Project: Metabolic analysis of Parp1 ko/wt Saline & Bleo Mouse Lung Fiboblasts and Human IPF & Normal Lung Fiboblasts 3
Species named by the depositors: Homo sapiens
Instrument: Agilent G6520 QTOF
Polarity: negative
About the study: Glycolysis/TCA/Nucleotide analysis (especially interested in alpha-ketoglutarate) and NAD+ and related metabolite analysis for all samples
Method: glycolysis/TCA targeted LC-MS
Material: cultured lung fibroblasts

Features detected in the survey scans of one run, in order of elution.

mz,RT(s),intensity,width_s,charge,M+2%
208.069,165,9.3e2,12,-,-
582.955,165,4.8e2,10,-,-
293.174,166,7.7e2,21,-,-
165.045,166,5.0e2,9,-,-
340.995,168,6.6e2,14,-,-
287.054,169,8.6e2,15,-,-
331.918,169,4.8e2,11,-,-
165.039,170,6.7e2,11,-,-
274.052,170,5.2e2,18,-,-
413.105,171,8.6e2,22,-,-
195.809,171,5.0e2,7,-,-
232.921,172,6.0e2,9,-,-
311.171,172,5.5e2,15,-,-
287.058,173,6.7e2,18,-,-
305.018,174,1.1e3,57,-,-
248.045,174,9.7e2,9,-,-
279.232,174,7.2e2,7,-,-
593.983,175,6.8e2,13,-,-
286.103,175,5.5e2,25,-,-
142.019,175,5.4e2,24,-,-
135.042,175,4.7e2,16,-,-
375.130,176,7.8e2,23,-,-
271.155,176,7.2e2,13,-,-
796.016,176,5.8e2,7,-,-
197.808,176,4.8e2,11,-,-
255.088,176,4.8e2,10,-,-
151.050,177,7.6e2,16,-,-
174.989,177,7.3e2,26,-,-
209.070,178,8.8e2,13,-,-
1046.006,179,8.1e2,12,-,-
999.009,179,7.2e2,19,-,-
201.036,179,7.0e2,10,-,-
194.905,179,6.4e2,19,-,-
185.153,179,5.1e2,17,-,-
305.079,180,8.8e2,8,-,-
259.919,181,4.7e2,13,-,-
118.968,182,5.4e2,14,-,-
380.981,182,5.2e2,8,-,-
316.058,182,4.7e2,8,-,-
193.052,183,1.0e3,26,-,-
